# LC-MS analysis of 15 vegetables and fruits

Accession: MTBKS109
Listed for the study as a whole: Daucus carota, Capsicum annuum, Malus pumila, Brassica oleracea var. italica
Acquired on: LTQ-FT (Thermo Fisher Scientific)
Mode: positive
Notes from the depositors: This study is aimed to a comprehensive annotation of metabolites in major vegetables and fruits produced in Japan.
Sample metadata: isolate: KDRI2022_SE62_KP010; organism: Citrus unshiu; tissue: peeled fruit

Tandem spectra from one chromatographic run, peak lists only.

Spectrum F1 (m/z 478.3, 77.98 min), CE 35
338.3 | 999 / 337.3 | 734 / 461.2 | 47 / 460.3 | 35

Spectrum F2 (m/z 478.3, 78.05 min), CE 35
337.3 | 999 / 338.3 | 857 / 460.3 | 45 / 461.3 | 42

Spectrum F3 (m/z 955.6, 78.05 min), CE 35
337.3 | 999 / 478.3 | 957 / 477.6 | 175 / 937.4 | 54 / 657.2 | 45 / 894.6 | 42 / 623.1 | 41 / 910.9 | 40 / 911.5 | 38 / 608.7 | 37 / 603.3 | 36 / 577.5 | 34 / 701.4 | 32 / 636.4 | 31 / 828.2 | 25 / 460.2 | 20

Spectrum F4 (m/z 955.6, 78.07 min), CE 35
478.3 | 999 / 337.3 | 518 / 338.3 | 154 / 479.2 | 88 / 882.7 | 36 / 461.3 | 31 / 616.1 | 29 / 940.1 | 27 / 679.4 | 22

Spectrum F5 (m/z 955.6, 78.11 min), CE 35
478.2 | 999 / 337.3 | 469 / 667.4 | 66 / 619.4 | 44 / 591.2 | 35 / 825.5 | 31 / 660.3 | 27

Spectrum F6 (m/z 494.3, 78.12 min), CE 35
184.0 | 999 / 476.3 | 614

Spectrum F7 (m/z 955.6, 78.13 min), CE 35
478.2 | 999 / 337.3 | 478 / 479.4 | 61 / 338.4 | 29

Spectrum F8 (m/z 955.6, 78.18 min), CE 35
478.1 | 999 / 337.2 | 509 / 460.3 | 63 / 478.7 | 43 / 937.5 | 34 / 720.5 | 23

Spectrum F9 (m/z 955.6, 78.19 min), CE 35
478.2 | 999 / 337.2 | 617 / 479.4 | 113 / 551.4 | 44 / 338.2 | 40 / 460.3 | 35 / 752.0 | 33 / 385.5 | 30 / 618.6 | 25 / 527.5 | 25 / 687.4 | 20

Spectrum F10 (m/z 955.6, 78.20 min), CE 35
478.1 | 999 / 479.1 | 881 / 338.2 | 790 / 337.2 | 555 / 939.1 | 123 / 459.5 | 102 / 938.1 | 73 / 617.1 | 73 / 537.4 | 67 / 913.6 | 49 / 480.0 | 48 / 339.4 | 47 / 481.3 | 46 / 783.5 | 43 / 614.3 | 43 / 629.7 | 37 / 827.5 | 33 / 939.8 | 33 / 902.7 | 27 / 581.3 | 27 / 652.3 | 22

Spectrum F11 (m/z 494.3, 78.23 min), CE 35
184.0 | 999 / 476.3 | 658

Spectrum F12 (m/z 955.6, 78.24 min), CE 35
478.2 | 999 / 337.3 | 475 / 479.3 | 459 / 338.4 | 369 / 795.4 | 243 / 897.4 | 238 / 912.6 | 195 / 830.5 | 165 / 913.9 | 158 / 339.3 | 146 / 751.1 | 141 / 311.1 | 131 / 573.5 | 115 / 587.3 | 103 / 517.2 | 94 / 939.0 | 93 / 413.2 | 70 / 921.5 | 70 / 502.2 | 60 / 480.2 | 57 / 827.3 | 51 / 736.4 | 42 / 571.2 | 38 / 653.4 | 37 / 855.5 | 37 / 437.7 | 28

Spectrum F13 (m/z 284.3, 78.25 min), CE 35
284.4 | 999 / 266.1 | 145 / 267.1 | 36 / 256.2 | 32 / 248.2 | 30 / 84.9 | 26 / 127.0 | 25 / 268.1 | 25 / 228.3 | 23 / 243.2 | 21 / 136.1 | 21 / 237.9 | 19 / 242.1 | 17 / 125.0 | 16 / 255.5 | 16 / 274.8 | 16 / 222.1 | 15 / 210.0 | 15 / 206.1 | 14 / 187.0 | 14 / 150.2 | 13 / 223.0 | 12 / 239.1 | 12 / 214.4 | 12 / 229.1 | 12 / 241.0 | 12 / 154.9 | 10 / 178.1 | 10

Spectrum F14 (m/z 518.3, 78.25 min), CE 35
500.4 | 999 / 184.1 | 487 / 509.4 | 21

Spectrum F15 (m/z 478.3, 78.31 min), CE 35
337.3 | 999 / 460.2 | 42

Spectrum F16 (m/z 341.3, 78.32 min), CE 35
325.2 | 999 / 307.3 | 30

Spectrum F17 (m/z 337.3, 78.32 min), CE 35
264.3 | 999 / 320.2 | 840 / 121.0 | 737 / 246.1 | 657 / 161.1 | 650 / 147.0 | 633 / 149.0 | 624 / 263.2 | 580 / 109.0 | 576 / 175.1 | 553 / 123.0 | 530 / 133.0 | 516 / 164.2 | 489 / 163.1 | 452 / 245.2 | 393 / 162.3 | 381 / 119.0 | 369 / 106.9 | 368 / 135.1 | 354 / 105.0 | 341 / 189.1 | 338 / 148.1 | 331 / 321.2 | 324 / 122.0 | 302 / 133.9 | 249 / 137.0 | 237 / 176.2 | 236 / 190.3 | 219

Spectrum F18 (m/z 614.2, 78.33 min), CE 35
555.3 | 999 / 556.3 | 357 / 572.3 | 225 / 596.7 | 181 / 595.6 | 102 / 425.3 | 82 / 582.2 | 75 / 569.3 | 69 / 195.2 | 61 / 565.5 | 60 / 529.4 | 58 / 398.4 | 51 / 237.3 | 48 / 537.2 | 47 / 453.4 | 45 / 456.7 | 43 / 309.3 | 42 / 553.7 | 42 / 516.6 | 41 / 570.5 | 40 / 415.0 | 40 / 573.2 | 39 / 518.9 | 38 / 365.2 | 38 / 284.5 | 35 / 503.5 | 33 / 578.3 | 32 / 542.2 | 30

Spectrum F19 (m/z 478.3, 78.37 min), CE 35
337.3 | 999 / 460.2 | 40

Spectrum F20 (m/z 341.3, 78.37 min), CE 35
325.2 | 999 / 307.3 | 43

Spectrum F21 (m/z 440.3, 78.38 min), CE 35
422.3 | 999 / 299.2 | 936 / 440.3 | 338 / 423.4 | 159 / 416.9 | 81 / 382.1 | 77 / 251.1 | 71 / 322.4 | 64 / 365.9 | 64 / 319.4 | 63 / 227.3 | 59 / 241.9 | 57 / 326.3 | 54 / 399.2 | 48 / 307.0 | 44 / 257.9 | 41 / 281.3 | 41 / 336.3 | 40 / 342.5 | 40 / 268.4 | 37 / 338.3 | 34 / 369.2 | 33 / 378.8 | 33 / 184.2 | 30 / 414.1 | 29 / 196.1 | 25 / 396.0 | 25 / 307.6 | 25

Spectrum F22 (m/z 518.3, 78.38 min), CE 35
500.4 | 999 / 184.1 | 416 / 475.3 | 47 / 508.5 | 25 / 469.5 | 21

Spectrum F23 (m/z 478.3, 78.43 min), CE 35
337.3 | 999 / 460.2 | 39

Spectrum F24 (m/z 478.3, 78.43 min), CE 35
338.3 | 999 / 337.3 | 887 / 461.3 | 52 / 460.3 | 35

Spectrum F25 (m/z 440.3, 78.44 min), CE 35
422.2 | 999 / 299.2 | 763 / 440.1 | 101 / 410.0 | 38 / 268.0 | 30 / 380.3 | 30 / 378.0 | 25 / 280.0 | 24 / 308.4 | 24

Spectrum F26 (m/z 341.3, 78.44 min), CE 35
325.2 | 999 / 307.2 | 30

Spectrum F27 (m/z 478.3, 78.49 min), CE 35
338.3 | 999 / 337.3 | 698 / 461.2 | 65 / 460.2 | 30

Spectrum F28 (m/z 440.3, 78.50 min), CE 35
422.2 | 999 / 299.2 | 831 / 379.3 | 49 / 394.4 | 26 / 275.4 | 24 / 383.4 | 20

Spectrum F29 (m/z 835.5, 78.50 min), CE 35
817.2 | 999 / 539.2 | 566 / 777.3 | 558 / 791.3 | 432 / 442.5 | 371 / 774.3 | 361 / 519.8 | 344 / 653.3 | 340 / 730.1 | 301 / 544.9 | 295 / 498.2 | 281 / 481.2 | 271 / 703.2 | 246 / 735.9 | 243 / 789.6 | 235 / 761.5 | 212 / 551.1 | 201 / 369.1 | 193 / 721.5 | 192 / 603.0 | 189 / 391.3 | 180 / 399.3 | 169 / 525.2 | 155 / 687.5 | 145 / 583.4 | 130 / 555.2 | 125 / 367.2 | 125 / 321.5 | 120

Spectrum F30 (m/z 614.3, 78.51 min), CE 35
555.3 | 999 / 556.3 | 483 / 596.6 | 345 / 572.2 | 312 / 553.4 | 134 / 573.3 | 133 / 568.3 | 81 / 595.6 | 75 / 591.0 | 59 / 453.2 | 59 / 337.4 | 58 / 251.3 | 52 / 327.5 | 51 / 494.0 | 48 / 367.1 | 47 / 517.4 | 45 / 361.9 | 42 / 393.5 | 41 / 500.6 | 40 / 177.0 | 40 / 193.2 | 40 / 473.1 | 36 / 534.4 | 36 / 522.7 | 35 / 570.0 | 35 / 505.0 | 34 / 550.4 | 34 / 512.2 | 33

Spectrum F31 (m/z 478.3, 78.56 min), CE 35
338.4 | 999 / 337.3 | 300 / 461.3 | 65

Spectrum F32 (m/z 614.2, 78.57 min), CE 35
555.2 | 999 / 556.3 | 364 / 572.3 | 239 / 596.3 | 195 / 541.1 | 119 / 595.6 | 109 / 512.3 | 75 / 240.3 | 71 / 341.3 | 65 / 573.4 | 60 / 525.6 | 59 / 578.2 | 58 / 597.2 | 57 / 523.5 | 54 / 510.4 | 52 / 441.2 | 50 / 552.9 | 47 / 499.4 | 47 / 568.7 | 45 / 488.5 | 44 / 484.8 | 44 / 407.4 | 43 / 542.4 | 40 / 591.5 | 39 / 357.4 | 39 / 473.3 | 39 / 453.3 | 39 / 285.3 | 37

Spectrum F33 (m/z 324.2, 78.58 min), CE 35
268.1 | 999 / 212.1 | 35

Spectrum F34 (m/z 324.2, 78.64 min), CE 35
268.1 | 999 / 212.1 | 35 / 306.0 | 28

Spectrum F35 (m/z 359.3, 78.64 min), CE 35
341.2 | 999 / 251.3 | 152 / 265.3 | 87 / 323.2 | 73 / 247.4 | 53 / 210.6 | 52 / 344.3 | 51 / 342.2 | 45 / 299.1 | 45 / 158.9 | 43 / 270.2 | 42 / 255.1 | 39 / 313.2 | 39 / 336.0 | 39 / 275.0 | 38 / 285.3 | 35 / 149.2 | 35 / 317.1 | 34 / 211.2 | 30 / 314.5 | 28 / 197.1 | 27 / 245.2 | 27 / 303.1 | 26 / 359.3 | 25 / 330.6 | 24 / 331.2 | 23 / 290.1 | 22 / 123.1 | 21

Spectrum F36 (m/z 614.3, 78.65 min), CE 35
555.3 | 999 / 596.2 | 239 / 572.3 | 220 / 556.3 | 202 / 595.5 | 160 / 453.6 | 129 / 554.1 | 128 / 573.3 | 109 / 561.4 | 80 / 441.6 | 76 / 405.2 | 76 / 597.1 | 59 / 584.8 | 58 / 362.8 | 56 / 542.3 | 56 / 579.3 | 53 / 578.2 | 53 / 524.6 | 52 / 541.3 | 46 / 393.2 | 46 / 590.5 | 44 / 552.9 | 42 / 567.5 | 41 / 195.3 | 39 / 219.2 | 39 / 515.7 | 35 / 277.1 | 35 / 235.4 | 34

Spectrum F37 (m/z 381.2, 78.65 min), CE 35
363.3 | 999 / 364.5 | 394 / 323.1 | 59 / 209.1 | 40 / 308.4 | 34 / 321.1 | 30

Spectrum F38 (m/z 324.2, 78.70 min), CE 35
268.1 | 999 / 211.9 | 30 / 306.2 | 21

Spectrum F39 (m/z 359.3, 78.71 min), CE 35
341.2 | 999 / 251.2 | 125 / 211.1 | 69 / 265.4 | 55 / 315.7 | 53 / 264.6 | 51 / 331.1 | 41 / 271.1 | 39 / 342.4 | 34 / 305.2 | 31 / 247.2 | 30 / 135.0 | 30 / 336.7 | 30 / 270.2 | 28 / 313.1 | 28 / 108.7 | 26 / 253.2 | 26 / 343.3 | 26 / 204.9 | 21 / 299.1 | 20

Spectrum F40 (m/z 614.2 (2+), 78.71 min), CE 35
555.4 | 999 / 596.3 | 468 / 556.4 | 263 / 572.3 | 224 / 573.4 | 165 / 595.6 | 131 / 578.4 | 98 / 533.1 | 90 / 562.0 | 89 / 568.2 | 80 / 527.4 | 76 / 581.8 | 71 / 209.0 | 69 / 309.3 | 67 / 579.3 | 65 / 432.3 | 62 / 563.6 | 61 / 483.2 | 58 / 569.3 | 56 / 264.9 | 56 / 542.2 | 55 / 481.9 | 54 / 541.2 | 54 / 439.3 | 52 / 554.2 | 52 / 614.2 | 52 / 597.2 | 45 / 652.2 | 44

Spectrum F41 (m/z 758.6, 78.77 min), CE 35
740.3 | 999 / 755.8 | 479 / 663.2 | 450 / 496.5 | 286 / 531.5 | 284 / 758.8 | 283 / 412.3 | 246 / 429.2 | 240 / 705.6 | 229 / 230.3 | 214 / 292.9 | 210 / 741.3 | 208 / 503.3 | 206 / 280.9 | 198 / 654.3 | 195 / 331.4 | 182 / 633.3 | 179 / 596.6 | 174 / 713.9 | 171 / 250.7 | 159 / 730.5 | 153 / 512.4 | 149 / 471.0 | 145 / 665.7 | 145 / 467.0 | 134 / 619.5 | 133 / 523.5 | 128 / 469.4 | 128

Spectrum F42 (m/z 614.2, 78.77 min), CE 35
555.3 | 999 / 596.2 | 332 / 572.3 | 307 / 556.3 | 285 / 453.2 | 100 / 573.4 | 96 / 595.2 | 76 / 581.5 | 64 / 488.3 | 64 / 410.4 | 57 / 512.4 | 55 / 566.3 | 51 / 454.4 | 50 / 385.3 | 49 / 527.3 | 47 / 279.4 | 46 / 277.2 | 45 / 540.3 | 45 / 550.1 | 45 / 569.3 | 45 / 565.6 | 45 / 383.5 | 42 / 496.5 | 42 / 579.2 | 41 / 494.1 | 40 / 293.1 | 39 / 221.2 | 39 / 441.2 | 39

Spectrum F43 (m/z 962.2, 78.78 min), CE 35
484.3 | 999 / 927.7 | 792 / 929.6 | 791 / 817.4 | 781 / 928.7 | 758 / 565.6 | 495 / 901.0 | 466 / 873.8 | 465 / 581.5 | 402 / 895.2 | 381 / 931.4 | 351 / 944.5 | 351 / 901.7 | 316 / 552.7 | 302 / 631.4 | 250 / 325.2 | 250 / 829.3 | 231 / 390.9 | 228 / 683.8 | 225 / 674.2 | 167 / 643.2 | 149 / 561.3 | 111

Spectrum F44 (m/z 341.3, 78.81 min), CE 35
325.2 | 999 / 307.4 | 35

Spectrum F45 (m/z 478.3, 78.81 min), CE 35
337.3 | 999 / 460.2 | 75 / 478.0 | 46

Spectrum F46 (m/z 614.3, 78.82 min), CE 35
555.3 | 999 / 556.3 | 350 / 596.5 | 243 / 573.3 | 230 / 567.8 | 175 / 595.7 | 171 / 572.3 | 154 / 597.4 | 126 / 579.3 | 107 / 563.6 | 106 / 382.2 | 104 / 525.4 | 95 / 281.1 | 93 / 582.7 | 90 / 488.3 | 89 / 586.2 | 89 / 338.2 | 88 / 605.4 | 81 / 604.3 | 80 / 565.1 | 76 / 551.7 | 69 / 297.2 | 68 / 401.9 | 68 / 518.5 | 65 / 545.2 | 63 / 562.5 | 60 / 470.4 | 56 / 383.4 | 52

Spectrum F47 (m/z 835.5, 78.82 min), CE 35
635.3 | 999 / 728.7 | 620 / 754.5 | 598 / 817.1 | 536 / 733.5 | 428 / 799.4 | 415 / 719.4 | 407 / 814.6 | 404 / 805.5 | 387 / 339.2 | 341 / 591.0 | 334 / 644.3 | 259 / 789.4 | 249 / 485.8 | 233 / 495.2 | 230 / 501.4 | 208 / 835.6 | 185 / 358.0 | 158 / 573.6 | 156 / 575.0 | 138 / 311.1 | 126 / 776.9 | 124 / 473.6 | 119 / 779.3 | 117 / 596.3 | 113 / 583.6 | 113 / 705.2 | 104 / 565.2 | 103

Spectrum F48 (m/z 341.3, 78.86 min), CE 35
325.3 | 999 / 324.4 | 98 / 307.2 | 41

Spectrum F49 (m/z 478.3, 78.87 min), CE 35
337.3 | 999 / 460.2 | 44

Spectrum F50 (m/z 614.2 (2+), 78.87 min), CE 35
555.4 | 999 / 556.4 | 293 / 572.3 | 286 / 595.4 | 254 / 570.4 | 184 / 596.4 | 182 / 604.9 | 131 / 539.3 | 121 / 542.1 | 115 / 550.1 | 114 / 597.4 | 111 / 470.1 | 102 / 441.3 | 92 / 573.4 | 91 / 455.3 | 87 / 405.3 | 86 / 367.5 | 71 / 614.3 | 69 / 334.2 | 67 / 351.3 | 60 / 517.7 | 56 / 330.1 | 55 / 537.5 | 54 / 463.5 | 53 / 342.1 | 52 / 361.5 | 52 / 497.5 | 52 / 410.6 | 52

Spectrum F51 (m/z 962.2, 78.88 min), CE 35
872.7 | 999 / 621.6 | 753 / 841.0 | 515 / 944.3 | 513 / 631.9 | 440 / 469.2 | 417 / 929.5 | 400 / 733.5 | 381 / 695.5 | 342 / 459.1 | 341 / 831.6 | 297 / 803.2 | 280 / 627.2 | 271 / 873.6 | 270 / 629.2 | 263 / 885.9 | 263 / 623.6 | 228 / 516.2 | 222 / 435.2 | 222 / 934.5 | 221 / 711.3 | 208 / 833.2 | 197 / 906.5 | 193 / 670.7 | 187 / 307.0 | 181 / 501.2 | 174 / 490.1 | 168 / 650.3 | 166
